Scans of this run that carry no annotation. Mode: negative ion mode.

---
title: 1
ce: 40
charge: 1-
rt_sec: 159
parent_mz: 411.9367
mz: [59.0140, 164.9022, 182.1186, 209.8382, 234.9765, 235.9748, 302.2775, 302.3102]
relInt: [999, 89, 86, 79, 213, 556, 118, 103]

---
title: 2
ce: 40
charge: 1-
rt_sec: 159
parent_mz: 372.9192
mz: [59.0140, 68.9101, 87.0009, 104.9684, 193.9638, 194.9648, 221.2444, 234.9748, 236.9728]
relInt: [999, 105, 153, 120, 151, 122, 119, 120, 183]

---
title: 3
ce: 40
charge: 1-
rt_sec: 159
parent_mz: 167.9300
mz: [50.1698, 50.6866, 57.8685, 66.3206, 84.8156, 102.4913, 129.5190]
relInt: [935, 927, 822, 923, 999, 813, 952]

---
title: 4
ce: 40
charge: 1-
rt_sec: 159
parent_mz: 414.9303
mz: [59.0140, 367.4618]
relInt: [999, 490]

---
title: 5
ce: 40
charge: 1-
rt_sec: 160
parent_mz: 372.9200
mz: [59.0141, 120.8388, 236.9731, 325.0370, 346.8679]
relInt: [999, 130, 171, 120, 113]

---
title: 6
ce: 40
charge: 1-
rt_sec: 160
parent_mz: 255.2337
mz: [63.8081, 255.2338]
relInt: [12, 999]

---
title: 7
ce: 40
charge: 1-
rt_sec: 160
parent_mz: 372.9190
mz: [59.0141, 101.1390, 194.9636, 236.9727]
relInt: [999, 174, 164, 284]

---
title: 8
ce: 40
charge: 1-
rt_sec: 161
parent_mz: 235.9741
mz: [59.0140, 191.9846, 235.9742]
relInt: [999, 83, 54]

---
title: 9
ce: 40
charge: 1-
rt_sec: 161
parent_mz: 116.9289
mz: [99.9262, 100.9264, 116.9289]
relInt: [340, 17, 999]

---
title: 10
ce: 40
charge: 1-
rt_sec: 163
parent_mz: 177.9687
mz: [59.0141, 90.9239]
relInt: [999, 43]

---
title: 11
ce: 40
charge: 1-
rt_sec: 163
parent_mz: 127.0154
mz: [53.0993, 66.5142]
relInt: [974, 999]

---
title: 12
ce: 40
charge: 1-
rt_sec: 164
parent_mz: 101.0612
mz: [99.9263, 100.9261, 100.9338, 101.0612]
relInt: [402, 269, 120, 999]

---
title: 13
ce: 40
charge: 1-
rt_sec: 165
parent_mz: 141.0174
mz: [59.0140, 62.0543, 66.2147, 88.4964, 112.7613]
relInt: [999, 77, 70, 72, 74]

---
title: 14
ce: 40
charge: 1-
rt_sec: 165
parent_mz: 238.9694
mz: [59.0141, 116.9289, 142.9254, 152.9324, 176.8957, 194.9067, 211.9475, 220.9030, 238.9700]
relInt: [999, 503, 143, 52, 83, 356, 61, 67, 53]

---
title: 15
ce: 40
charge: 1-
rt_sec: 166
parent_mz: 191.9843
mz: [59.0141, 107.9266]
relInt: [999, 62]

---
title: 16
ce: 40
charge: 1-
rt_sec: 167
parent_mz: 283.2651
mz: [70.8154, 283.2651]
relInt: [14, 999]

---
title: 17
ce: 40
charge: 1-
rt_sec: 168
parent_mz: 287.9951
mz: [59.0141, 127.9585, 203.9727, 227.9752]
relInt: [999, 60, 96, 79]

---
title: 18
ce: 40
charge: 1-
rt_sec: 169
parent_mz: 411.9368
mz: [53.0278, 59.0141, 72.0474, 73.0718, 172.9536, 234.9759, 235.9748, 258.7513]
relInt: [87, 999, 87, 99, 95, 134, 581, 104]

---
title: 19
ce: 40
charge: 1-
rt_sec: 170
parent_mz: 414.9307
mz: [59.0141, 109.0914, 117.9673, 144.3899]
relInt: [999, 536, 487, 502]

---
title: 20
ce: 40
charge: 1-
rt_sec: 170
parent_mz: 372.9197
mz: [59.0141, 115.9211, 181.9421, 194.1286, 236.9740]
relInt: [999, 145, 110, 123, 207]

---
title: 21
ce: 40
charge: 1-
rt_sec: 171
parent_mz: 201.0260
mz: [59.0141, 99.9261, 157.0359, 158.8933, 159.8947, 201.0268]
relInt: [999, 205, 42, 109, 73, 146]

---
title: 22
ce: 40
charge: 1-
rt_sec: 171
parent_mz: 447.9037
mz: [61.0029, 89.9321, 142.1841, 175.8852, 218.2470, 257.8867, 363.8798]
relInt: [752, 940, 756, 862, 856, 740, 999]

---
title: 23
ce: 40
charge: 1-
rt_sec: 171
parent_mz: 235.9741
mz: [59.0140, 191.9846, 235.9740]
relInt: [999, 74, 42]

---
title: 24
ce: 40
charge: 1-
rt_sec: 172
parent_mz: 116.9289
mz: [99.9262, 100.9262, 116.9289]
relInt: [327, 18, 999]

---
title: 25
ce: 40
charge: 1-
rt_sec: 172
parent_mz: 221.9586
mz: [59.0141, 151.9526, 175.9354, 177.9682]
relInt: [999, 134, 92, 633]

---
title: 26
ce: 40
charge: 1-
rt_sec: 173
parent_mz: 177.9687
mz: [59.0140, 90.9237, 151.9527]
relInt: [999, 45, 31]

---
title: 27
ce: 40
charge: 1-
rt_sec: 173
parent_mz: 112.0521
mz: [81.8305, 112.0520]
relInt: [37, 999]

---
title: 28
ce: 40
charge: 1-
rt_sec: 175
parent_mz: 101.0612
mz: [99.9261, 100.9261, 100.9338, 101.0611]
relInt: [483, 321, 187, 999]

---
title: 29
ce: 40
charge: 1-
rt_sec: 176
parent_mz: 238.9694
mz: [59.0141, 61.0184, 116.9289, 142.9253, 152.9321, 176.8961, 194.9067, 194.9798, 195.9070, 211.9465, 220.9030, 238.9712]
relInt: [999, 42, 458, 130, 36, 91, 404, 35, 42, 41, 66, 35]

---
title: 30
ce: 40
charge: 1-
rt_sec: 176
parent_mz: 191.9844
mz: [59.0141, 107.9268]
relInt: [999, 66]

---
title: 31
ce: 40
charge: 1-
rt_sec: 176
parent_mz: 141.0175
mz: [53.3854, 59.0140, 78.7369, 101.1317]
relInt: [96, 999, 93, 106]

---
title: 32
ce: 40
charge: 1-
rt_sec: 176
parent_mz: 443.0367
mz: [56.9104, 135.0318, 265.1286, 267.0765, 276.2856, 383.0177]
relInt: [103, 999, 107, 538, 125, 132]

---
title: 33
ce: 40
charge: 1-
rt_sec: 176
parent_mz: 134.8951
mz: [99.9260, 134.8951]
relInt: [49, 999]

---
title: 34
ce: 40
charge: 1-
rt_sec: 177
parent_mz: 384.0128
mz: [59.0139, 71.9968, 110.0448, 135.0320, 145.1265, 191.9726, 384.0144]
relInt: [400, 275, 292, 999, 292, 337, 887]

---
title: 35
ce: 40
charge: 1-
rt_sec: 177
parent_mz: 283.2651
mz: [283.1898, 283.2650]
relInt: [14, 999]

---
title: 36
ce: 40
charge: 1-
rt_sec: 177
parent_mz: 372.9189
mz: [54.0050, 59.0141, 115.9211, 140.1689, 143.8496, 150.1231, 174.9351, 234.9751, 236.9720]
relInt: [118, 999, 145, 121, 116, 130, 159, 120, 157]

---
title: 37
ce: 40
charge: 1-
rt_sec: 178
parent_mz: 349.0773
mz: [80.9582, 135.0316, 252.9260, 267.0747, 277.8591]
relInt: [190, 999, 206, 777, 204]

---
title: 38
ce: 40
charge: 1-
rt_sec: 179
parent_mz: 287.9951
mz: [59.0140, 72.3435, 99.7351, 119.6328, 204.0417, 235.8941, 245.5568]
relInt: [999, 63, 68, 66, 67, 70, 79]

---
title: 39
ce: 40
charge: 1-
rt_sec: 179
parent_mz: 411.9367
mz: [59.0140, 60.0240, 129.8959, 215.1141, 234.9760, 235.9751, 295.9493, 388.0787]
relInt: [999, 92, 167, 105, 227, 632, 102, 100]

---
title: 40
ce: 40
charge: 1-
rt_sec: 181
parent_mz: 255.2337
mz: [255.2338, 255.2998]
relInt: [999, 9]

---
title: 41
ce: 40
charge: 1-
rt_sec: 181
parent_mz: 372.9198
mz: [59.0139, 94.0289, 115.9211, 142.9476, 151.1990, 174.9356, 184.1938, 273.9595]
relInt: [999, 153, 242, 153, 149, 252, 159, 167]

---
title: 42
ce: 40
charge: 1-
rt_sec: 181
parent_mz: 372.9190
mz: [59.0141, 103.9982, 115.9212, 184.7937, 260.9555, 330.9134]
relInt: [999, 140, 177, 130, 134, 179]

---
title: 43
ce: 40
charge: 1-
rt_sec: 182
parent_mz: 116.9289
mz: [99.9262, 100.9263, 116.9289]
relInt: [338, 15, 999]

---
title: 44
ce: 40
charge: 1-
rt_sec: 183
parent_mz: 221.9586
mz: [59.0141, 70.8204, 89.0511, 98.4664, 99.6146, 177.9684]
relInt: [999, 81, 77, 76, 79, 599]

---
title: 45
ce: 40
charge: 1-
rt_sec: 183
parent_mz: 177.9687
mz: [59.0141, 90.9239]
relInt: [999, 46]

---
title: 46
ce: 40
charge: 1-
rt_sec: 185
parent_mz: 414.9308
mz: [59.0140, 84.0894, 88.0761, 151.0933, 196.8396, 203.8038]
relInt: [999, 737, 739, 720, 774, 796]

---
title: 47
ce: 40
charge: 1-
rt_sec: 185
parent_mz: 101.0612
mz: [57.0347, 101.0612]
relInt: [48, 999]

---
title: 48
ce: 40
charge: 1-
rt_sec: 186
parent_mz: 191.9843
mz: [59.0140, 107.9268]
relInt: [999, 74]

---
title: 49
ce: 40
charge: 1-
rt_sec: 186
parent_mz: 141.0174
mz: [59.0141, 74.4207]
relInt: [999, 82]

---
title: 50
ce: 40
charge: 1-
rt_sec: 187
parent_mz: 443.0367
mz: [73.0686, 83.0353, 117.1194, 135.0316, 143.8383, 267.0739, 383.0138]
relInt: [77, 84, 79, 999, 103, 773, 245]

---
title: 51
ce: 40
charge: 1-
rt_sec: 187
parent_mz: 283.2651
mz: [80.9947, 283.2651]
relInt: [5, 999]

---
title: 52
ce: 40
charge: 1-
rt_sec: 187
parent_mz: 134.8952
mz: [92.0260, 99.9262, 134.8951]
relInt: [37, 50, 999]

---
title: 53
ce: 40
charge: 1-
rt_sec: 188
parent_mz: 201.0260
mz: [59.0140, 99.9260, 100.9263, 157.0365, 158.8935, 159.0143, 159.8941, 201.0258]
relInt: [999, 341, 35, 58, 102, 35, 89, 145]

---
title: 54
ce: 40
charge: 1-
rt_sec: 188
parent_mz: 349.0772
mz: [74.9155, 135.0320, 210.1157, 267.0747]
relInt: [133, 999, 140, 824]

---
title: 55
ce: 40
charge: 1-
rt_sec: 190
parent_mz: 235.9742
mz: [59.0140, 191.9845, 235.9740]
relInt: [999, 83, 55]

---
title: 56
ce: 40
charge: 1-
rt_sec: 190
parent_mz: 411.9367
mz: [59.0141, 69.8811, 73.0858, 235.9743, 321.1586]
relInt: [999, 118, 99, 661, 111]

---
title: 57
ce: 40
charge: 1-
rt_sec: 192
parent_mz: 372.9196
mz: [59.0140, 75.8763, 115.9216, 236.9741, 247.7554, 250.8108, 302.2896]
relInt: [999, 148, 260, 308, 148, 139, 261]

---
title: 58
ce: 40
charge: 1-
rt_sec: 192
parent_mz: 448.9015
mz: [73.8663, 83.7471, 120.3257, 126.6220, 149.1204, 249.3371, 302.2856]
relInt: [687, 610, 621, 636, 673, 637, 999]

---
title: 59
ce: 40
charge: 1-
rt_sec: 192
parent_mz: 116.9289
mz: [99.9262, 100.9263, 116.9289]
relInt: [349, 19, 999]

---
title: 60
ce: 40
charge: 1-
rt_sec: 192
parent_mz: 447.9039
mz: [73.0672, 80.9621, 295.2772, 343.0272, 345.8723, 361.0799, 363.8804]
relInt: [669, 840, 643, 683, 693, 711, 999]

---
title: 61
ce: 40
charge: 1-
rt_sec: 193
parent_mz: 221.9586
mz: [59.0140, 78.7609, 85.7496, 101.9167, 177.9688]
relInt: [999, 79, 112, 98, 607]

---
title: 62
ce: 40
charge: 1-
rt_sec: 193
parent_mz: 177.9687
mz: [59.0141, 90.9240]
relInt: [999, 45]

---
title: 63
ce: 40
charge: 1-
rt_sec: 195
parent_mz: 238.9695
mz: [59.0141, 61.0184, 116.9289, 117.9289, 142.9254, 152.9325, 176.8953, 194.9064, 195.9072, 211.9471, 220.9032, 238.9700]
relInt: [999, 48, 678, 39, 183, 62, 135, 547, 51, 59, 70, 51]

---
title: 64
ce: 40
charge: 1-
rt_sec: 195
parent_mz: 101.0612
mz: [99.9261, 100.9262, 100.9338, 101.0611, 101.1353]
relInt: [570, 403, 133, 999, 51]

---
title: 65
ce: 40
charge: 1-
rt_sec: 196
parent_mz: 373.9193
mz: [58.0662, 59.0139, 155.9009, 235.9738, 237.9776, 370.3578]
relInt: [628, 999, 624, 757, 723, 641]

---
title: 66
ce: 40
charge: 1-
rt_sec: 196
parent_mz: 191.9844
mz: [59.0141, 90.9239, 107.9269]
relInt: [999, 34, 70]

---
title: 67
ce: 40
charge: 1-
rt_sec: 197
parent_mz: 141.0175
mz: [52.3134, 52.6418, 59.0141, 61.8720, 65.3329, 66.2401, 67.0586, 82.3558, 89.4815, 95.7816]
relInt: [88, 81, 999, 92, 88, 87, 89, 103, 84, 87]

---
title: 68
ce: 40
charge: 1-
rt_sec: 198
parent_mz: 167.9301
mz: [149.6519, 167.9300]
relInt: [871, 999]

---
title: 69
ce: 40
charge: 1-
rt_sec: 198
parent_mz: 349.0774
mz: [129.9016, 135.0322, 257.1937, 267.0735]
relInt: [157, 999, 180, 768]

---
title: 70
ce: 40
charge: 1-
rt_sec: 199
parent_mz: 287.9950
mz: [59.0141, 61.8560, 62.1570, 64.8134, 280.6072]
relInt: [999, 65, 55, 61, 71]

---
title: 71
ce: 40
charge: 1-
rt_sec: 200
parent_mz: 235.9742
mz: [59.0140, 191.9846, 235.9743]
relInt: [999, 78, 47]

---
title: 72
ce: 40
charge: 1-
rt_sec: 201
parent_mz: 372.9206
mz: [55.2743, 59.0141, 59.1348, 66.9342, 120.2931, 123.7333, 126.2674, 175.7671, 202.9653]
relInt: [179, 999, 160, 180, 157, 178, 169, 178, 171]

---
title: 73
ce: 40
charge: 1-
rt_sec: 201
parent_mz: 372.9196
mz: [59.0141, 111.0351, 161.1789, 174.9348, 236.9718, 267.1088, 274.7110]
relInt: [999, 115, 134, 128, 157, 120, 121]

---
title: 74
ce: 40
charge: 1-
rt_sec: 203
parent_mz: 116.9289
mz: [99.9262, 100.9263, 116.9289]
relInt: [336, 17, 999]

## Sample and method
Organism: Mus musculus
Instrument: Thermo Q Exactive HF hybrid Orbitrap
Preparation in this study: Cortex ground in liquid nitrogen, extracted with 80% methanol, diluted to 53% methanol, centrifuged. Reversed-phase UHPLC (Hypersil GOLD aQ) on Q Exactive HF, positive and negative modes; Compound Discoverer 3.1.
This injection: genotype: wild type; strain: C57 (wild-type control for Shank3b); material: anterior cingulate cortex; chromatography: Reversed phase; Thermo Hypersil GOLD aQ (100 x 2.1mm,1.9um); sample source: Anterior Cingulate Cortex
Project: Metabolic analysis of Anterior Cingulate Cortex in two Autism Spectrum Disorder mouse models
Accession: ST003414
